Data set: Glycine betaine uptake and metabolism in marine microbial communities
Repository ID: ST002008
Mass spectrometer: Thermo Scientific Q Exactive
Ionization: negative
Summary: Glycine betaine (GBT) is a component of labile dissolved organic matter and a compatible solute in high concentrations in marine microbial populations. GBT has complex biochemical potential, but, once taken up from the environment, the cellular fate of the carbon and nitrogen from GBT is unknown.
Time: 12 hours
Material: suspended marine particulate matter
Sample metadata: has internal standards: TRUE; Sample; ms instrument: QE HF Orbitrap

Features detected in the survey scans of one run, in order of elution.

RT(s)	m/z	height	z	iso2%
153	142.086	1.1e5	-	-
154	187.133	6.4e5	-	-
154	130.040	6.0e5	-	-
154	133.051	5.0e5	-	-
154	157.051	4.1e5	-	-
154	60.967	3.9e5	-	-
154	186.078	3.9e5	-	-
154	237.134	3.3e5	-	-
154	162.067	2.8e5	-	-
154	169.008	2.6e5	-	-
154	175.062	2.0e5	-	-
154	189.078	1.8e5	-	-
154	177.078	1.7e5	-	-
154	239.106	1.5e5	-	-
154	349.169	1.1e5	-	-
155	273.065	3.6e5	-	-
155	60.978	2.3e5	-	-
156	60.870	8.4e5	-	-
156	189.113	2.4e5	-	-
156	165.040	2.0e5	-	-
156	63.999	1.7e5	-	-
156	117.019	1.1e5	-	-
157	135.044	3.9e5	-	-
157	146.024	1.1e5	-	-
158	111.055	3.1e5	-	-
158	173.082	3.0e5	-	-
158	149.000	1.9e5	-	-
158	187.097	1.9e5	-	-
159	569.265	6.3e5	1	-
159	226.145	3.0e5	-	-
159	630.391	4.8e5	-	-
159	61.027	2.5e5	-	-
160	143.070	7.7e5	-	-
160	157.086	7.5e5	-	-
160	167.087	3.5e5	-	-
160	473.312	3.2e5	-	-
160	185.118	2.7e5	-	-
160	181.973	1.9e5	-	-
161	88.039	7.9e5	-	-
161	169.086	5.6e5	-	-
162	309.102	7.2e5	-	-
162	213.963	3.0e5	-	-
162	486.923	2.6e5	-	-
162	207.150	2.5e5	-	-
162	263.135	2.3e5	-	-
162	185.082	2.3e5	-	-
162	228.081	2.2e5	-	-
162	61.009	1.8e5	-	-
162	123.044	1.7e5	-	-
163	130.040	8.0e5	-	-
163	171.067	7.9e5	-	-
163	92.024	7.3e5	-	-
163	105.045	6.9e5	-	-
163	131.035	6.6e5	-	-
163	121.051	6.5e5	-	-
163	150.066	5.4e5	-	-
163	157.051	5.1e5	-	-
163	159.067	5.1e5	-	-
163	226.158	5.0e5	-	-
163	123.055	4.6e5	-	-
163	147.067	4.5e5	-	-
163	243.160	3.8e5	-	-
163	110.035	2.0e5	-	-
163	214.010	1.7e5	-	-
163	351.160	1.6e5	-	-
163	117.055	1.6e5	-	-
163	229.038	1.4e5	-	-
163	128.034	8.5e4	-	-
164	60.869	6.9e5	-	-
164	288.157	4.9e5	-	-
164	129.055	2.0e5	-	-
166	90.970	1.8e5	-	-
167	228.078	2.2e5	-	-
167	99.925	1.5e5	-	-
167	87.019	1.4e5	-	-
168	165.019	2.9e5	-	-
170	74.024	1.6e5	-	-
171	100.984	3.0e5	-	-
171	74.992	1.8e5	-	-
171	134.894	1.3e5	-	-
172	124.051	2.0e5	-	-
172	61.009	1.8e5	-	-
172	95.024	1.6e5	-	-
175	60.983	6.9e5	-	-
175	170.027	1.6e5	-	-
176	114.935	7.2e5	-	-
176	123.901	1.9e5	-	-
177	61.017	6.3e5	-	-
177	60.973	2.0e5	-	-
177	185.009	1.4e5	-	-
178	61.017	7.4e5	-	-
178	61.027	3.4e5	-	-
178	117.055	1.3e5	-	-
179	89.023	1.3e5	-	-
180	185.082	1.3e5	-	-
182	133.991	4.5e5	-	-
182	92.049	1.2e5	-	-
183	122.966	1.5e5	-	-
184	72.008	2.0e5	-	-
185	180.958	1.1e5	-	-
186	60.870	7.4e5	-	-
186	159.067	2.4e5	-	-
186	228.075	2.0e5	-	-
187	166.957	1.2e5	-	-
187	325.184	8.5e4	-	-
187	177.078	1.4e5	-	-
188	132.056	8.0e5	-	-
188	65.013	7.9e5	-	-
188	145.051	7.7e5	-	-
188	82.040	7.3e5	-	-
188	81.045	4.1e5	-	-
188	123.055	4.1e5	-	-
188	148.051	4.0e5	-	-
188	136.051	3.9e5	-	-
188	99.019	3.8e5	-	-
188	163.062	3.7e5	-	-
188	157.051	3.3e5	-	-
188	133.051	3.1e5	-	-
188	130.040	2.9e5	-	-
188	65.997	2.9e5	-	-
188	118.040	2.7e5	-	-
188	110.035	2.7e5	-	-
188	95.024	2.5e5	-	-
188	74.024	2.3e5	-	-
188	138.066	2.3e5	-	-
188	186.078	1.6e5	-	-
189	100.003	1.1e5	-	-
189	171.102	1.1e5	-	-
190	229.017	2.0e5	-	-
190	88.003	1.3e5	-	-
192	118.926	1.1e5	-	-
192	294.904	9.8e4	-	-
193	157.012	1.0e5	-	-
195	115.075	4.2e5	-	-
195	162.959	2.4e5	-	-
195	311.169	1.7e5	-	-
195	124.051	1.2e5	-	-
196	60.957	3.3e5	-	-
197	97.040	9.7e4	-	-
198	68.013	2.3e5	-	-
198	80.916	1.1e5	-	-
198	96.008	1.1e5	-	-
200	61.027	3.5e5	-	-
200	137.940	1.3e5	-	-
201	213.513	1.7e5	-	-
202	90.970	1.2e5	-	-
203	61.036	3.7e5	-	-
204	228.932	2.6e5	-	-
204	130.063	2.3e5	-	-
204	95.979	1.6e5	-	-
205	60.870	7.2e5	-	-
205	99.925	1.5e5	-	-
206	121.051	6.7e5	-	-
206	133.051	6.2e5	-	-
206	134.035	4.4e5	-	-
206	63.999	1.7e5	-	-
209	117.055	8.3e4	-	-
211	92.024	6.6e5	-	-
211	136.051	4.5e5	-	-
211	163.062	3.8e5	-	-
211	111.055	3.6e5	-	-
211	125.035	3.4e5	-	-
211	110.035	3.1e5	-	-
211	138.066	2.9e5	-	-
211	122.035	2.9e5	-	-
211	148.051	2.5e5	-	-
211	97.040	2.2e5	-	-
211	61.037	1.5e5	-	-
211	137.035	1.4e5	-	-
211	111.019	1.3e5	-	-
212	112.998	1.7e5	-	-
212	325.185	1.2e5	-	-
212	87.019	1.2e5	-	-
213	61.003	7.3e5	-	-
213	60.870	4.0e5	-	-
213	157.011	1.2e5	-	-
213	145.086	1.0e5	-	-
213	137.940	1.0e5	-	-
215	87.044	6.4e5	-	-
215	281.249	1.1e5	-	-
216	110.975	6.7e5	-	-
216	134.894	1.1e5	-	-
216	95.979	1.1e5	-	-
217	115.075	4.7e5	-	-
217	60.957	4.0e5	-	-
219	82.953	2.4e5	-	-
219	214.080	2.2e5	-	-
221	61.017	5.8e5	-	-
222	92.049	1.7e5	-	-
222	146.965	1.1e5	-	-
223	188.939	1.9e5	-	-
224	227.201	1.3e5	-	-
224	96.976	1.1e5	-	-
225	63.999	1.6e5	-	-
225	221.082	9.5e4	-	-
226	121.051	5.4e5	-	-
226	157.051	4.6e5	-	-
226	130.040	4.6e5	-	-
226	133.051	4.3e5	-	-
226	118.040	4.1e5	-	-
226	189.077	1.9e5	-	-
226	188.093	9.7e4	-	-
227	122.966	1.8e5	-	-
228	194.905	3.0e5	-	-
228	186.006	2.3e5	-	-
228	99.925	1.1e5	-	-
229	294.904	1.3e5	-	-
229	97.040	1.1e5	-	-
230	60.980	4.1e5	-	-
230	60.975	1.4e5	-	-
231	120.056	7.7e5	-	-
231	60.967	7.4e5	-	-
231	136.051	5.7e5	-	-
231	163.062	5.7e5	-	-
231	105.045	5.6e5	-	-
231	111.055	5.5e5	-	-
231	157.051	5.4e5	-	-
231	82.029	5.2e5	-	-
231	159.067	5.1e5	-	-
231	186.078	4.9e5	-	-
231	147.067	4.8e5	-	-
231	110.035	4.8e5	-	-
231	131.035	4.7e5	-	-
231	123.055	4.7e5	-	-
231	150.066	4.4e5	-	-
231	81.045	4.4e5	-	-
231	148.051	4.2e5	-	-
231	171.067	3.8e5	-	-
231	95.024	3.5e5	-	-
231	96.056	3.3e5	-	-
231	107.024	2.8e5	-	-
231	134.071	2.5e5	-	-
231	74.023	2.5e5	-	-
231	162.067	2.3e5	-	-
231	154.087	1.5e5	-	-
231	137.035	1.5e5	-	-
234	185.012	1.4e5	-	-
235	239.140	1.5e5	-	-
235	128.034	9.1e4	-	-
237	181.050	1.1e5	-	-
237	117.055	1.1e5	-	-
238	228.067	1.9e5	-	-
238	560.876	1.4e5	-	-
240	213.514	2.9e5	-	-
242	102.055	1.2e5	-	-
243	103.039	1.6e5	-	-
243	88.003	1.1e5	-	-
244	61.027	3.4e5	-	-
244	228.069	1.9e5	-	-
244	357.062	1.1e5	-	-
244	92.024	7.7e5	-	-
244	65.013	5.8e5	-	-
244	82.029	5.4e5	-	-
244	81.045	4.0e5	-	-
244	99.019	3.0e5	-	-
245	99.925	1.3e5	-	-
245	112.985	1.0e5	-	-
246	129.060	1.8e5	-	-
246	72.008	1.3e5	-	-
248	115.039	4.1e5	-	-
248	188.905	1.7e5	-	-
248	145.086	1.6e5	-	-
250	215.837	2.0e5	-	-
250	318.738	1.4e5	-	-
250	443.644	1.2e5	-	-
251	325.184	9.2e4	-	-
252	213.513	2.1e5	-	-
253	61.027	3.1e5	-	-
253	92.049	1.8e5	-	-
253	87.008	1.7e5	-	-
253	211.882	1.2e5	-	-
254	316.739	4.0e5	-	-
254	311.169	1.7e5	-	-
254	87.019	1.4e5	-	-
254	336.327	1.1e5	-	-
255	90.970	1.0e5	-	-
256	114.935	4.6e5	-	-
256	61.115	2.3e5	-	-
257	226.054	3.0e5	-	-
257	63.991	2.1e5	-	-
258	213.073	1.9e5	-	-
258	96.008	1.2e5	-	-
259	115.039	4.7e5	-	-
259	211.946	2.0e5	-	-
261	163.062	3.3e5	-	-
261	61.991	2.6e5	-	-
261	97.040	1.6e5	-	-
262	120.056	4.7e5	-	-
262	121.051	4.4e5	-	-
263	105.045	4.1e5	-	-
263	133.051	4.0e5	-	-
263	118.040	3.4e5	-	-
263	171.067	3.4e5	-	-
263	186.078	2.7e5	-	-
263	96.056	1.9e5	-	-
263	100.003	1.2e5	-	-
265	82.040	8.1e5	-	-
265	145.051	8.1e5	-	-
265	65.013	7.1e5	-	-
265	92.024	5.6e5	-	-
265	134.035	4.0e5	-	-
265	150.066	3.9e5	-	-
265	194.076	1.6e5	-	-
266	61.027	2.7e5	-	-
267	61.017	4.0e5	-	-
268	61.991	1.7e5	-	-
268	137.940	1.4e5	-	-
270	60.967	8.2e5	-	-
270	74.993	1.3e5	-	-
271	61.017	6.8e5	-	-
271	114.935	5.4e5	-	-
271	336.327	1.1e5	-	-
272	60.977	2.4e5	-	-
272	89.023	1.2e5	-	-
274	60.870	7.6e5	-	-
274	145.051	4.3e5	-	-
274	68.013	3.2e5	-	-
274	65.997	1.8e5	-	-
274	122.966	1.3e5	-	-
275	122.035	2.4e5	-	-
275	61.010	1.5e5	-	-
276	284.268	3.1e5	-	-
276	72.008	1.7e5	-	-
276	87.019	1.4e5	-	-
279	148.051	2.5e5	-	-
279	228.066	2.0e5	-	-
279	173.082	1.8e5	-	-
279	88.003	1.5e5	-	-
280	91.029	7.3e5	-	-
280	65.013	6.9e5	-	-
280	133.051	4.4e5	-	-
280	186.078	3.7e5	-	-
280	163.062	3.5e5	-	-
280	110.035	2.5e5	-	-
280	147.067	2.2e5	-	-
280	95.024	2.2e5	-	-
280	99.019	2.1e5	-	-
280	138.066	1.8e5	-	-
280	162.078	1.6e5	-	-
280	61.010	1.5e5	-	-
280	177.078	1.3e5	-	-
280	121.040	1.2e5	-	-
280	96.008	1.2e5	-	-
281	60.980	5.6e5	-	-
281	61.004	3.7e5	-	-
282	227.201	1.5e5	-	-
282	137.940	1.0e5	-	-
283	87.008	1.6e5	-	-
283	122.966	1.3e5	-	-
284	63.999	2.0e5	-	-
284	92.049	1.5e5	-	-
285	60.870	8.1e5	-	-
285	114.935	5.2e5	-	-
285	560.876	1.7e5	-	-
285	112.998	1.4e5	-	-
285	89.023	1.3e5	-	-
287	120.056	7.1e5	-	-
287	131.035	5.1e5	-	-
287	157.051	4.7e5	-	-
287	130.040	4.5e5	-	-
287	93.000	4.2e5	-	-
287	159.067	3.6e5	-	-
287	60.957	3.5e5	-	-
287	171.067	3.3e5	-	-
287	144.056	1.9e5	-	-
287	228.061	1.9e5	-	-
287	124.051	1.9e5	-	-
287	138.066	1.4e5	-	-
288	60.974	1.5e5	-	-
288	281.249	1.1e5	-	-
289	154.087	1.3e5	-	-
290	131.070	1.5e5	-	-
290	60.870	7.8e5	-	-
290	73.028	5.3e5	-	-
290	100.039	1.7e5	-	-
291	164.035	2.3e5	-	-
291	188.939	1.7e5	-	-
292	61.017	6.2e5	-	-
293	90.970	1.1e5	-	-
295	61.005	3.0e5	-	-
295	227.201	1.5e5	-	-
295	225.161	1.2e5	-	-
296	71.013	7.3e5	-	-
296	61.027	3.5e5	-	-
297	74.990	2.5e5	-	-
298	61.036	2.9e5	-	-
298	162.959	1.9e5	-	-
298	61.009	1.6e5	-	-
299	114.935	5.7e5	-	-
299	228.932	1.8e5	-	-
299	239.106	1.7e5	-	-
300	94.000	1.4e5	-	-
301	95.024	2.8e5	-	-
301	135.067	1.8e5	-	-
302	65.013	7.2e5	-	-
302	92.024	6.7e5	-	-
302	186.078	6.6e5	-	-
302	163.062	6.5e5	-	-
302	150.066	6.1e5	-	-
302	159.067	6.0e5	-	-
